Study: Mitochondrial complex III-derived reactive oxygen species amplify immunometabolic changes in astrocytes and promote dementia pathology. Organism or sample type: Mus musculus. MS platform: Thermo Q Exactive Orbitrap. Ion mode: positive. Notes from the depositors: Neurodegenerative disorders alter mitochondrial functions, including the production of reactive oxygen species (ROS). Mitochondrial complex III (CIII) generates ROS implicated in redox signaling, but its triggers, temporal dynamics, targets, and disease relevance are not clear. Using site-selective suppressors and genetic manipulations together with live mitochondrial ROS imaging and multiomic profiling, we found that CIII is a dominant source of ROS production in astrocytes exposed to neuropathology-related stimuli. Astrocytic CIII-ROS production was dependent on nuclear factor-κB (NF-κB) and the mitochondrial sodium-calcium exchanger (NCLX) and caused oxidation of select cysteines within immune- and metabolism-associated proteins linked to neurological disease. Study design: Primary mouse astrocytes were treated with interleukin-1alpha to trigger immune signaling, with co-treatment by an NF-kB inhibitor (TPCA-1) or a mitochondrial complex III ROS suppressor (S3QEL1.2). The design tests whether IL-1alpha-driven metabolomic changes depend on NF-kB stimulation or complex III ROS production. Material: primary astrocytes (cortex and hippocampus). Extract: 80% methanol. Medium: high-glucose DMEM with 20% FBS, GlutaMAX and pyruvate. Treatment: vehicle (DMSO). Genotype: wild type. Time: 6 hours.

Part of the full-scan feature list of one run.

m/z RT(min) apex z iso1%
130.050 8.78 1.3e5 - -
236.037 8.78 5.6e4 - -
288.029 8.78 5.5e4 - -
367.046 8.78 5.5e4 - -
449.037 8.78 4.9e4 - -
184.181 8.78 4.0e4 - -
445.052 8.78 3.9e4 - -
391.034 8.78 3.4e4 - -
134.081 8.81 1.9e5 - -
163.109 8.81 1.3e5 - -
428.054 8.81 4.5e4 - -
139.086 8.81 4.5e4 - -
218.027 8.81 4.2e4 - -
144.102 8.83 1.4e5 - -
184.094 8.83 1.2e5 - -
368.056 8.83 7.0e4 - -
155.118 8.83 4.1e4 - -
367.033 8.83 4.0e4 - -
244.078 8.83 3.7e4 - -
104.102 8.85 3.9e5 - -
167.055 8.85 2.7e5 - -
206.087 8.85 6.5e4 - -
467.119 8.85 5.3e4 - -
141.051 8.85 4.9e4 - -
392.033 8.85 4.4e4 - -
257.124 8.85 4.4e4 - -
268.032 8.85 4.2e4 - -
373.321 8.85 3.9e4 - -
342.043 8.85 3.8e4 - -
225.088 8.85 3.4e4 - -
104.120 8.87 9.0e4 - -
305.089 8.87 5.8e4 - -
287.040 8.87 5.6e4 - -
429.051 8.87 4.9e4 - -
280.138 8.87 4.8e4 - -
140.002 8.87 3.9e4 - -
215.157 8.87 3.8e4 - -
488.064 8.87 3.5e4 - -
724.526 8.87 3.5e4 - -
164.067 8.89 2.2e5 - -
